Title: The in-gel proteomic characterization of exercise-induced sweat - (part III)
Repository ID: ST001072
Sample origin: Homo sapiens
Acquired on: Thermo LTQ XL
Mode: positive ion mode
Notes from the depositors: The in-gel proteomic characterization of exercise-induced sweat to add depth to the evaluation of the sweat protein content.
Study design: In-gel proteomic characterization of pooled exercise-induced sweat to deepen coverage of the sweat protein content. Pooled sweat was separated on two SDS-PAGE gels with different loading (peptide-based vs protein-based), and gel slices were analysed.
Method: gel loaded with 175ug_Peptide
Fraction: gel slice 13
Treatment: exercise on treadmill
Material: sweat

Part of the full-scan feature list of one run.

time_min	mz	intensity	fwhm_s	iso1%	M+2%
11.54	440.870	2.5e4	274	-	-
12.00	424.897	9.2e4	129	6	-
12.00	566.889	2.3e4	134	-	-
12.00	554.855	1.9e4	110	-	-
12.15	706.802	1.5e4	231	-	-
12.30	560.872	1.4e5	160	10	-
12.30	832.822	6.1e4	134	-	-
12.30	690.830	4.1e4	146	10	-
12.30	428.919	1.9e4	91	-	-
12.44	696.847	9.3e4	159	13	-
12.44	572.865	2.5e4	137	-	-
12.44	984.769	1.5e4	95	-	-
12.44	1228.713	1.4e4	97	-	-
12.59	708.840	2.2e4	143	-	-
12.59	754.805	1.9e4	134	-	-
12.69	430.914	1.5e5	178	-	-
12.69	618.830	3.1e4	134	-	-
12.69	968.797	2.9e4	118	-	-
12.69	702.864	2.5e4	126	-	-
12.69	482.855	2.0e4	151	-	-
12.69	612.814	1.5e4	146	-	-
12.77	962.780	4.3e4	98	-	-
12.77	884.764	2.0e4	105	-	-
12.77	509.874	2.0e4	145	-	-
12.83	826.805	5.7e4	143	-	-
12.83	1098.755	3.5e4	89	17	-
12.88	848.795	2.7e4	123	-	-
12.88	1104.772	2.4e4	93	-	-
12.88	1092.738	1.5e4	99	-	-
12.93	781.825	2.1e4	112	-	-
12.93	376.899	1.6e4	193	-	-
12.97	544.894	2.1e4	148	-	-
12.97	1114.728	1.9e4	109	-	-
13.00	645.849	2.4e4	162	-	-
13.00	978.752	2.2e4	145	29	-
13.00	1234.731	2.1e4	85	29	-
13.00	712.820	2.1e4	185	-	-
13.05	842.778	1.9e4	151	-	-
13.22	748.788	1.7e4	112	-	-
13.56	576.844	4.1e4	239	-	-
13.56	446.888	1.7e4	107	-	-
13.65	352.898	1.5e4	58	-	-
17.39	614.460	2.0e4	112	-	-
18.07	509.217	1.6e4	142	33	-
18.22	519.301	1.6e4	137	-	-
18.22	520.285	1.5e4	154	-	-
18.37	477.280	2.6e4	121	-	-
18.37	570.253	1.5e4	142	-	-
18.40	515.330	1.1e6	157	24	3
18.40	559.294	1.3e5	154	21	-
18.40	689.252	3.6e4	137	-	-
18.40	679.389	3.0e4	112	32	-
18.40	381.211	1.5e4	149	-	-
18.48	605.226	1.8e4	156	-	-
18.55	537.312	2.6e5	157	26	3
18.55	569.249	6.3e4	150	-	-
18.55	591.232	2.6e4	120	25	-
18.55	627.208	2.3e4	121	26	27
18.55	673.287	2.0e4	154	33	-
18.85	553.277	6.4e4	157	22	-
18.85	667.270	2.6e4	154	25	-
18.85	604.218	1.8e4	149	-	-
18.85	655.282	1.6e4	149	-	-
18.95	402.246	1.5e4	138	-	-
19.09	601.367	1.6e4	175	26	-
20.22	698.370	1.5e4	133	50	-
20.55	513.314	9.7e4	63	-	-
20.55	814.406	3.1e4	63	37	-
20.55	628.342	2.0e4	63	-	-
20.55	885.444	1.9e4	72	-	-
20.85	676.388	3.8e4	228	37	-
20.85	765.426	3.3e4	98	-	-
22.18	660.297	2.1e4	132	27	-
22.47	1220.584	9.3e4	35	-	-
22.61	758.416	2.0e5	35	36	-
22.61	661.363	1.7e5	43	27	-
22.61	932.480	1.1e5	43	46	-
22.61	590.326	8.7e4	35	24	-
22.61	845.448	7.6e4	35	28	-
22.61	489.278	5.2e4	26	-	-
22.61	376.194	3.6e4	35	-	-
22.61	359.168	3.5e4	35	-	-
22.61	1099.483	3.2e4	35	-	-
22.61	531.093	2.9e4	165	-	-
22.61	518.222	2.2e4	131	31	-
22.61	1098.477	2.1e4	43	-	-
22.76	1045.564	1.1e6	43	50	13
22.76	1067.547	1.1e5	43	45	-
22.76	488.981	4.5e4	234	11	-
22.76	1069.523	3.8e4	35	55	-
22.76	1089.529	2.9e4	43	62	-
22.76	588.115	2.6e4	113	-	-
22.76	1083.512	2.0e4	35	-	-
22.76	500.975	1.8e4	243	-	-
22.76	560.304	1.5e4	78	-	-
22.90	508.987	3.8e4	190	-	-
22.90	589.259	2.1e4	122	-	-
22.90	610.946	1.9e4	105	-	-
23.05	813.110	8.1e4	104	25	-
23.05	500.032	1.8e4	138	-	-
